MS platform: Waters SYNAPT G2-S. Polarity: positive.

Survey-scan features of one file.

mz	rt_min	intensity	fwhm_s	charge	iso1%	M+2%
218.866	0.14	2.8e2	7	-	-	-
138.957	0.14	2.2e2	15	-	-	-
413.271	0.16	2.8e2	11	-	-	-
307.864	0.16	2.3e2	6	-	-	-
90.969	0.16	8.2e1	10	-	-	-
142.953	0.18	2.3e2	9	-	-	-
173.072	0.18	1.9e2	9	-	-	-
189.931	0.18	1.0e2	10	-	-	-
261.906	0.20	2.4e2	8	-	-	-
138.963	0.20	1.7e2	23	-	-	-
157.891	0.22	1.3e2	12	-	-	-
194.000	0.22	1.3e2	14	-	-	-
357.843	0.22	9.2e1	11	-	-	-
94.953	0.22	7.3e1	10	-	-	-
140.061	0.27	1.1e2	21	-	-	-
141.930	0.29	1.6e2	20	-	-	-
194.948	0.31	1.2e2	12	-	-	-
309.936	0.35	2.2e2	19	-	-	-
167.911	0.37	1.7e2	36	-	-	-
140.980	0.37	1.0e2	12	-	-	-
114.959	0.39	3.5e2	10	-	-	-
177.124	0.39	2.3e2	24	-	-	-
177.945	0.39	1.5e2	10	-	-	-
118.079	0.39	1.4e2	32	-	-	-
111.084	0.39	1.2e2	10	-	-	-
272.879	0.39	9.9e1	17	-	-	-
86.010	0.39	7.1e1	11	-	-	-
154.977	0.41	1.7e2	10	-	-	-
144.976	0.41	1.6e2	12	-	-	-
175.107	0.41	1.2e2	16	-	-	-
384.275	0.41	1.1e2	12	-	-	-
201.861	0.41	1.0e2	16	-	-	-
229.137	0.43	1.6e2	20	-	-	-
217.103	0.43	1.6e2	10	-	-	-
140.961	0.48	2.5e2	15	-	-	-
152.973	0.48	1.9e2	14	-	-	-
301.071	0.48	1.8e2	14	-	-	-
193.913	0.48	1.3e2	12	-	-	-
429.239	0.48	1.2e2	12	-	-	-
368.272	0.48	7.5e1	11	-	-	-
171.143	0.50	3.0e2	10	-	-	-
199.175	0.50	1.7e2	22	-	-	-
131.076	0.50	1.6e2	11	-	-	-
284.240	0.50	1.2e2	10	-	-	-
179.060	0.50	1.0e2	10	-	-	-
142.953	0.52	1.5e2	17	-	-	-
199.144	0.52	1.4e2	15	-	-	-
219.896	0.52	9.3e1	15	-	-	-
259.889	0.52	8.9e1	11	-	-	-
145.030	0.54	5.4e1	5	-	-	-
111.961	0.56	2.9e2	17	-	-	-
184.880	0.56	2.7e2	19	-	-	-
209.927	0.56	2.2e2	11	-	-	-
156.956	0.56	1.6e2	20	-	-	-
163.033	0.56	1.5e2	9	-	-	-
150.908	0.56	1.4e2	11	-	-	-
131.943	0.58	3.0e2	6	-	-	-
133.920	0.58	2.2e2	19	-	-	-
177.121	0.58	1.5e2	15	-	-	-
284.297	0.58	9.9e1	14	-	-	-
284.294	0.60	3.4e2	37	-	-	-
262.856	0.60	1.8e2	21	-	-	-
391.265	0.62	1.1e2	22	-	-	-
348.891	0.62	8.2e1	10	-	-	-
218.923	0.64	2.5e2	22	-	-	-
258.886	0.68	1.8e2	18	-	-	-
105.026	0.70	1.4e2	17	-	-	-
159.963	0.70	1.2e2	12	-	-	-
145.029	0.72	1.3e2	17	-	-	-
281.099	0.72	1.3e2	29	-	-	-
213.886	0.74	3.1e2	6	-	-	-
176.979	0.74	2.6e2	9	-	-	-
150.908	0.74	1.8e2	4	-	-	-
347.822	0.74	1.7e2	10	-	-	-
111.085	0.74	1.1e2	16	-	-	-
140.963	0.76	2.1e2	10	-	-	-
92.959	0.76	2.0e2	13	-	-	-
218.926	0.76	2.0e2	19	-	-	-
78.977	0.76	1.7e2	11	-	-	-
307.859	0.76	1.7e2	14	-	-	-
98.965	0.76	1.6e2	10	-	-	-
414.274	0.76	8.7e1	15	-	-	-
115.958	0.78	2.4e2	10	-	-	-
192.934	0.78	2.0e2	18	-	-	-
165.977	0.78	1.1e2	9	-	-	-
174.125	0.81	1.5e2	12	-	-	-
103.948	0.81	1.5e2	16	-	-	-
209.926	0.83	4.4e2	10	-	-	-
413.276	0.83	2.4e2	35	-	-	-
223.904	0.83	2.2e2	24	-	-	-
219.051	0.83	1.8e2	18	-	-	-
275.885	0.83	1.5e2	10	-	-	-
201.884	0.85	1.8e2	10	-	-	-
143.953	0.85	1.7e2	12	-	-	-
156.037	0.89	3.4e2	7	-	-	-
99.962	0.89	2.7e2	12	-	-	-
125.980	0.89	2.6e2	22	-	-	-
192.141	0.89	1.9e2	21	-	-	-
179.059	0.89	1.7e2	10	-	-	-
157.998	0.89	1.4e2	22	-	-	-
174.929	0.89	1.2e2	12	-	-	-
217.857	0.91	1.8e2	10	-	-	-
429.247	0.91	1.6e2	5	-	-	-
122.053	0.91	1.5e2	25	-	-	-
194.947	0.91	1.1e2	12	-	-	-
152.972	0.91	8.6e1	12	-	-	-
116.968	0.93	3.0e2	10	-	-	-
140.990	0.93	1.7e2	14	-	-	-
187.122	0.93	1.6e2	28	-	-	-
250.952	0.93	1.3e2	8	-	-	-
209.977	0.95	2.1e2	10	-	-	-
138.958	0.95	2.1e2	25	-	-	-
173.073	0.95	1.7e2	23	-	-	-
177.122	0.95	1.6e2	18	-	-	-
197.124	0.97	2.7e2	19	-	-	-
162.931	0.97	1.6e2	12	-	-	-
96.931	0.97	1.5e2	34	-	-	-
140.062	0.97	1.3e2	12	-	-	-
192.939	0.99	3.8e2	22	-	-	-
154.984	0.99	1.7e2	26	-	-	-
114.954	0.99	1.4e2	12	-	-	-
226.895	0.99	1.0e2	10	-	-	-
144.976	0.99	8.1e1	10	-	-	-
156.958	1.01	1.5e2	32	-	-	-
100.925	1.03	2.9e2	8	-	-	-
105.026	1.03	2.3e2	11	-	-	-
138.966	1.03	2.2e2	30	-	-	-
317.050	1.03	1.8e2	12	-	-	-
182.131	1.03	1.7e2	13	-	-	-
86.946	1.03	1.6e2	49	-	-	-
140.997	1.03	1.6e2	16	-	-	-
89.932	1.03	1.3e2	13	-	-	-
246.860	1.05	4.5e2	11	-	-	-
214.913	1.05	4.4e2	12	-	-	-
100.950	1.05	3.5e2	9	-	-	-
241.882	1.05	3.4e2	14	-	-	-
139.957	1.05	2.9e2	33	-	-	-
258.885	1.05	2.4e2	11	-	-	-
219.932	1.05	2.1e2	7	-	-	-
178.905	1.05	1.2e2	11	-	-	-
173.863	1.05	1.2e2	13	-	-	-
150.911	1.05	1.0e2	9	-	-	-
95.966	1.10	3.8e2	15	-	-	-
142.958	1.10	3.6e2	19	-	-	-
136.915	1.10	1.7e2	9	-	-	-
111.962	1.12	3.4e2	22	-	-	-
200.139	1.12	2.5e2	14	-	-	-
142.954	1.12	2.0e2	16	-	-	-
78.978	1.12	1.9e2	12	-	-	-
70.934	1.12	1.4e2	11	-	-	-
171.144	1.14	4.0e2	35	-	-	-
214.138	1.14	1.8e2	13	-	-	-
260.938	1.14	1.1e2	11	-	-	-
156.955	1.14	8.1e1	8	-	-	-
204.113	1.17	1.5e2	13	-	-	-
114.977	1.17	1.3e2	11	-	-	-
150.908	1.17	1.1e2	12	-	-	-
193.927	1.19	2.9e2	12	-	-	-
229.138	1.19	2.9e2	12	-	-	-
166.953	1.19	2.1e2	15	-	-	-
194.934	1.19	1.2e2	13	-	-	-
86.011	1.19	1.2e2	62	-	-	-
261.908	1.19	6.8e1	9	-	-	-
170.972	1.21	4.4e2	13	-	-	-
140.995	1.21	3.0e2	21	-	-	-
136.925	1.21	2.1e2	26	-	-	-
118.079	1.21	1.7e2	19	-	-	-
209.923	1.23	3.6e2	16	-	-	-
184.989	1.23	2.9e2	29	-	-	-
154.976	1.23	2.2e2	12	-	-	-
136.916	1.23	1.4e2	14	-	-	-
170.092	1.23	9.6e1	12	-	-	-
180.912	1.23	6.7e1	8	-	-	-
111.961	1.26	3.6e2	15	-	-	-
92.959	1.26	2.2e2	7	-	-	-
105.027	1.26	1.9e2	10	-	-	-
177.944	1.26	1.6e2	12	-	-	-
281.098	1.31	1.1e2	14	-	-	-
145.029	1.31	8.7e1	11	-	-	-
90.896	1.32	4.5e2	11	-	-	-
183.108	1.32	3.6e2	25	-	-	-
174.144	1.32	2.7e2	7	-	-	-
194.113	1.33	3.9e2	8	-	-	-
172.128	1.33	2.4e2	10	-	-	-
199.177	1.33	2.0e2	26	-	-	-
193.916	1.33	1.7e2	11	-	-	-
192.141	1.33	1.4e2	14	-	-	-
168.948	1.33	1.1e2	14	-	-	-
166.989	1.33	7.4e1	10	-	-	-
229.136	1.35	1.9e2	6	-	-	-
133.059	1.35	1.4e2	8	-	-	-
182.131	1.35	1.1e2	12	-	-	-
237.863	1.36	3.2e2	7	-	-	-
268.911	1.36	2.9e2	26	-	-	-
284.294	1.38	2.6e2	17	-	-	-
209.978	1.38	1.8e2	8	-	-	-
136.069	1.38	1.4e2	11	-	-	-
135.074	1.38	1.4e2	17	-	-	-
222.124	1.38	1.4e2	15	-	-	-
116.022	1.38	9.0e1	6	-	-	-
130.002	1.40	1.8e2	35	-	-	-
143.953	1.40	1.4e2	27	-	-	-
96.965	1.40	1.4e2	18	-	-	-
302.079	1.40	6.5e1	13	-	-	-
312.329	1.42	2.2e2	16	-	-	-
261.908	1.42	1.3e2	13	-	-	-
183.090	1.42	1.0e2	12	-	-	-
114.961	1.44	3.6e2	12	-	-	-
137.959	1.44	3.1e2	18	-	-	-
140.960	1.44	2.9e2	10	-	-	-
184.988	1.44	2.5e2	23	-	-	-
93.967	1.44	2.3e2	16	-	-	-
140.955	1.44	1.8e2	46	-	-	-
296.903	1.44	1.3e2	11	-	-	-
131.075	1.44	1.0e2	6	-	-	-
161.007	1.46	3.1e2	27	-	-	-
214.139	1.46	1.2e2	14	-	-	-
367.268	1.46	1.2e2	14	-	-	-
158.955	1.46	1.0e2	13	-	-	-
135.985	1.46	9.8e1	24	-	-	-
301.076	1.51	3.8e2	23	-	-	-
268.909	1.51	3.1e2	11	-	-	-
156.035	1.53	2.7e2	10	-	-	-
199.143	1.53	1.9e2	9	-	-	-
414.277	1.53	1.7e2	11	-	-	-
115.957	1.53	1.1e2	12	-	-	-
189.933	1.53	8.4e1	10	-	-	-
95.966	1.55	3.9e2	9	-	-	-
181.103	1.55	3.1e2	14	-	-	-
170.092	1.55	1.5e2	10	-	-	-
201.145	1.55	9.1e1	10	-	-	-
384.270	1.57	2.3e2	10	-	-	-
219.932	1.57	1.8e2	18	-	-	-
272.878	1.57	1.5e2	16	-	-	-
156.038	1.59	3.8e2	10	-	-	-
140.087	1.59	2.1e2	15	-	-	-
122.054	1.59	2.0e2	28	-	-	-
141.929	1.59	1.9e2	18	-	-	-
312.326	1.61	4.0e2	10	-	-	-
413.273	1.61	2.7e2	21	-	-	-
429.246	1.61	1.5e2	20	-	-	-
105.027	1.61	1.5e2	45	-	-	-
140.062	1.61	1.5e2	11	-	-	-
170.112	1.61	1.4e2	29	-	-	-
222.956	1.61	1.1e2	12	-	-	-
192.944	1.63	3.1e2	33	-	-	-
193.926	1.63	2.4e2	27	-	-	-
110.002	1.63	2.1e2	14	-	-	-
111.964	1.63	2.0e2	10	-	-	-
207.983	1.63	1.7e2	19	-	-	-
131.074	1.63	1.4e2	11	-	-	-
98.978	1.63	1.3e2	26	-	-	-
192.935	1.65	2.6e2	6	-	-	-
429.251	1.65	1.8e2	17	-	-	-
184.881	1.65	1.8e2	25	-	-	-
174.123	1.65	1.0e2	12	-	-	-
185.988	1.65	5.8e1	9	-	-	-
173.072	1.67	2.4e2	6	-	-	-
114.965	1.67	2.1e2	24	-	-	-
218.923	1.67	1.8e2	12	-	-	-
112.960	1.67	1.7e2	10	-	-	-
391.266	1.67	1.4e2	9	-	-	-
177.941	1.67	1.2e2	7	-	-	-
161.006	1.72	3.8e2	21	-	-	-
172.972	1.72	2.2e2	9	-	-	-
70.934	1.72	1.6e2	15	-	-	-
219.054	1.72	1.4e2	16	-	-	-
177.122	1.74	1.6e2	18	-	-	-
138.982	1.74	1.5e2	10	-	-	-
163.035	1.74	1.2e2	11	-	-	-
187.123	1.74	9.2e1	11	-	-	-
152.975	1.76	2.6e2	11	-	-	-
223.904	1.76	1.9e2	19	-	-	-
317.051	1.76	1.3e2	22	-	-	-
112.045	1.76	1.0e2	15	-	-	-
182.185	1.76	9.7e1	9	-	-	-
98.964	1.77	3.0e2	49	-	-	-
213.884	1.77	1.8e2	15	-	-	-
284.238	1.77	1.6e2	18	-	-	-
138.957	1.79	2.3e2	13	-	-	-
125.979	1.81	4.4e2	6	-	-	-
111.961	1.81	2.3e2	14	-	-	-
281.099	1.81	1.7e2	18	-	-	-
93.967	1.81	1.3e2	27	-	-	-
189.931	1.81	8.5e1	14	-	-	-
141.977	1.83	3.2e2	18	-	-	-
145.949	1.83	1.5e2	10	-	-	-
286.891	1.83	1.4e2	6	-	-	-
88.006	1.83	8.1e1	11	-	-	-
139.957	1.85	2.5e2	28	-	-	-
258.886	1.85	1.6e2	18	-	-	-
391.265	1.85	1.4e2	8	-	-	-
236.935	1.85	1.4e2	18	-	-	-
179.061	1.85	1.1e2	17	-	-	-
137.958	1.87	4.4e2	23	-	-	-
116.969	1.87	3.0e2	14	-	-	-
136.915	1.87	2.7e2	47	-	-	-
173.924	1.87	1.5e2	37	-	-	-
130.960	1.92	2.0e2	18	-	-	-
367.264	1.92	1.0e2	14	-	-	-
142.957	1.94	3.4e2	8	-	-	-
197.123	1.94	2.8e2	16	-	-	-
136.926	1.94	2.7e2	20	-	-	-
269.913	1.94	2.2e2	8	-	-	-
172.127	1.94	2.2e2	21	-	-	-
162.931	1.94	2.1e2	12	-	-	-
178.904	1.94	1.9e2	21	-	-	-
163.105	1.94	1.6e2	13	-	-	-
114.977	1.94	9.7e1	25	-	-	-
184.986	1.95	2.9e2	17	-	-	-
173.073	1.95	2.3e2	10	-	-	-
192.937	1.95	2.1e2	29	-	-	-
190.932	1.95	1.9e2	10	-	-	-
143.953	1.95	1.8e2	28	-	-	-
181.103	1.95	1.7e2	9	-	-	-
309.938	1.95	1.4e2	12	-	-	-
126.980	1.97	1.8e2	10	-	-	-
157.998	1.97	1.6e2	10	-	-	-
152.975	1.97	1.1e2	5	-	-	-
214.138	1.99	1.6e2	31	-	-	-
116.022	1.99	1.2e2	12	-	-	-
242.881	1.99	1.0e2	13	-	-	-
111.962	2.01	2.4e2	9	-	-	-
187.122	2.01	1.1e2	15	-	-	-
184.990	2.02	2.3e2	14	-	-	-
131.944	2.02	1.8e2	21	-	-	-
192.143	2.02	1.6e2	26	-	-	-
190.927	2.02	1.5e2	15	-	-	-
296.903	2.02	1.5e2	20	-	-	-
130.001	2.02	1.4e2	6	-	-	-
131.996	2.04	1.5e2	11	-	-	-
157.039	2.04	7.1e1	13	-	-	-
183.107	2.06	3.9e2	7	-	-	-
154.977	2.06	2.4e2	7	-	-	-
280.873	2.06	2.2e2	5	-	-	-
166.953	2.06	2.1e2	60	-	-	-
383.265	2.06	1.8e2	13	-	-	-
144.980	2.06	1.5e2	10	-	-	-
155.112	2.06	1.1e2	10	-	-	-
161.005	2.08	2.0e2	12	-	-	-
160.960	2.08	2.0e2	10	-	-	-
141.929	2.08	1.7e2	8	-	-	-
109.961	2.08	1.7e2	8	-	-	-
158.968	2.08	1.2e2	9	-	-	-
258.886	2.08	1.0e2	12	-	-	-
177.122	2.12	1.8e2	14	-	-	-
177.943	2.12	1.8e2	32	-	-	-
214.913	2.14	3.9e2	22	-	-	-
114.957	2.14	2.8e2	13	-	-	-
243.879	2.14	1.3e2	10	-	-	-
140.061	2.14	6.7e1	10	-	-	-
118.080	2.15	2.1e2	43	-	-	-
101.958	2.15	1.7e2	23	-	-	-
86.011	2.15	1.1e2	11	-	-	-
199.145	2.17	1.4e2	14	-	-	-
301.072	2.17	1.3e2	10	-	-	-
145.030	2.19	2.7e2	10	-	-	-
429.249	2.19	2.6e2	9	-	-	-
183.109	2.19	2.5e2	27	-	-	-
120.005	2.19	2.2e2	10	-	-	-
174.144	2.19	1.9e2	24	-	-	-
154.974	2.19	1.7e2	11	-	-	-
109.963	2.19	1.6e2	7	-	-	-
78.977	2.19	1.6e2	28	-	-	-
201.882	2.19	1.3e2	11	-	-	-
209.975	2.19	9.1e1	6	-	-	-
301.077	2.21	3.9e2	24	-	-	-
114.965	2.21	2.6e2	14	-	-	-
184.879	2.21	2.5e2	24	-	-	-
368.273	2.21	1.8e2	13	-	-	-
163.033	2.21	1.2e2	13	-	-	-
218.929	2.21	1.1e2	7	-	-	-
204.960	2.21	8.7e1	10	-	-	-
140.961	2.22	3.4e2	9	-	-	-
312.330	2.22	2.7e2	8	-	-	-
161.008	2.22	2.3e2	20	-	-	-
98.964	2.22	1.6e2	5	-	-	-
122.055	2.22	1.1e2	8	-	-	-
181.105	2.22	9.3e1	8	-	-	-
391.271	2.22	7.0e1	12	-	-	-
209.924	2.24	2.7e2	22	-	-	-
112.961	2.24	2.0e2	11	-	-	-
156.956	2.24	1.8e2	32	-	-	-
281.103	2.24	1.5e2	10	-	-	-
103.949	2.24	1.0e2	16	-	-	-
391.264	2.26	2.2e2	11	-	-	-
229.138	2.26	1.7e2	11	-	-	-
158.967	2.26	9.1e1	12	-	-	-
207.979	2.28	1.8e2	23	-	-	-
247.891	2.28	1.3e2	14	-	-	-
194.113	2.30	4.0e2	19	-	-	-
236.936	2.30	2.2e2	18	-	-	-
219.055	2.30	1.7e2	9	-	-	-
281.052	2.30	9.2e1	12	-	-	-
133.920	2.34	1.2e2	13	-	-	-
161.005	2.36	1.7e2	31	-	-	-
93.967	2.36	1.7e2	7	-	-	-
162.931	2.36	1.5e2	11	-	-	-
429.246	2.37	2.1e2	11	-	-	-
181.104	2.37	1.9e2	4	-	-	-
